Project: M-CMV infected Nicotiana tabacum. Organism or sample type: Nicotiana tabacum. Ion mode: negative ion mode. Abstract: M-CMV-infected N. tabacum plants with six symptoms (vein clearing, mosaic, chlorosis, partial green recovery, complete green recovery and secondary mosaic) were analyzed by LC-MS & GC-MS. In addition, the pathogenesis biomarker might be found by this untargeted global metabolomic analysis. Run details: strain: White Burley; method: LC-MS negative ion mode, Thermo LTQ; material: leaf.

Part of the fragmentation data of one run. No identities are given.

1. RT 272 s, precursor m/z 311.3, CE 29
[267.1:79], [268.2:14], [293.1:100], [294.2:16]

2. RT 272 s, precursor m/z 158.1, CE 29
[112.9:1], [158.0:100]

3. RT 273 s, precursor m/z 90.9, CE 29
[60.0:1], [76.9:1], [89.1:1], [90.7:100]

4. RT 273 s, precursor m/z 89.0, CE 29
[87.8:7], [88.7:100]

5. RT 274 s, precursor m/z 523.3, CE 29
[359.3:2], [360.4:12], [361.3:30], [362.3:4], [479.2:100], [504.3:5], [505.4:2]

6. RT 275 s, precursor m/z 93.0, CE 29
[92.8:100]

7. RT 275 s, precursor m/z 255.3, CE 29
[129.0:3], [144.0:9], [154.3:6], [171.0:4], [185.8:4], [193.3:3], [194.2:3], [195.1:8], [207.3:8], [210.1:12], [211.1:24], [212.0:12], [223.3:4], [225.4:4], [226.1:3], [226.9:3], [236.2:8], [237.2:21], [238.1:13], [239.1:6], [240.2:3], [255.2:100]

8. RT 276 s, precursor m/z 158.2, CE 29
[112.8:1], [114.9:1], [158.1:100]

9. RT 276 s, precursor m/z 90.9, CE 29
[90.0:11], [90.7:100]

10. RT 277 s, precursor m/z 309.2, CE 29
[171.1:8], [291.2:100]

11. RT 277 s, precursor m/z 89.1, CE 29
[87.8:5], [88.8:100]

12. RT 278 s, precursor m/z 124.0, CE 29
[61.7:94], [78.9:12], [79.7:79], [90.8:21], [91.8:4], [104.9:12], [123.8:100]

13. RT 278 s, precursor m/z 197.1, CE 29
[153.0:100], [154.0:8], [180.9:8]

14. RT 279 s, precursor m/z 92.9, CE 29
[73.0:1], [92.8:100]

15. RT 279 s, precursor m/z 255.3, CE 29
[138.2:4], [149.2:3], [151.1:4], [161.1:4], [183.0:5], [184.2:5], [193.1:11], [194.1:7], [195.2:3], [200.9:5], [209.1:4], [210.0:15], [211.2:30], [212.2:16], [223.1:19], [224.5:7], [227.1:3], [235.8:10], [237.1:40], [238.3:3], [239.3:8], [255.3:100]

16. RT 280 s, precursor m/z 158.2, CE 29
[114.8:1], [138.9:1], [158.0:100]

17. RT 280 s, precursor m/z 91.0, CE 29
[72.0:1], [73.1:1], [90.6:100]

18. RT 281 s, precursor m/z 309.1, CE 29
[211.2:13], [267.2:2], [291.2:100]

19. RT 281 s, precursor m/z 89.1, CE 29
[70.9:1], [88.7:100]

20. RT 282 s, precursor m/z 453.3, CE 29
[142.9:22], [149.0:4], [151.0:17], [151.9:4], [160.9:15], [165.1:5], [178.9:48], [203.1:6], [218.2:6], [273.2:36], [274.3:11], [275.4:5], [291.2:100], [292.2:15], [293.1:17], [301.0:13], [333.2:10], [435.2:36], [436.4:6], [438.3:30], [439.4:9], [453.4:7]

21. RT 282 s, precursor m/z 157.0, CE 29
[112.9:1], [157.0:100]

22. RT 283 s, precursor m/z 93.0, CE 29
[60.9:1], [72.0:1], [72.9:1], [92.8:100]

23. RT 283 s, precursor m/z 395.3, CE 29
[221.1:6], [311.2:3], [315.2:100], [316.3:22], [351.3:2], [395.1:6]

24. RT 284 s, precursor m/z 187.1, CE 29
[141.0:100], [142.0:7], [169.1:3], [186.9:42]

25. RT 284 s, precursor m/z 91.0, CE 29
[71.9:1], [88.9:1], [90.7:100]

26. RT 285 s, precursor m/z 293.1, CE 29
[221.1:32], [236.0:100]

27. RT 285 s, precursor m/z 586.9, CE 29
[221.1:20], [236.1:35], [293.2:100]

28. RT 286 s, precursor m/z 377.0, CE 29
[293.1:100], [315.0:26], [358.7:5]

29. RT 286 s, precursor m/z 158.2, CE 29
[111.9:1], [113.0:1], [114.9:2], [139.0:1], [158.0:100]

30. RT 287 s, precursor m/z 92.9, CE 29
[60.0:1], [61.0:1], [71.9:1], [92.7:100]
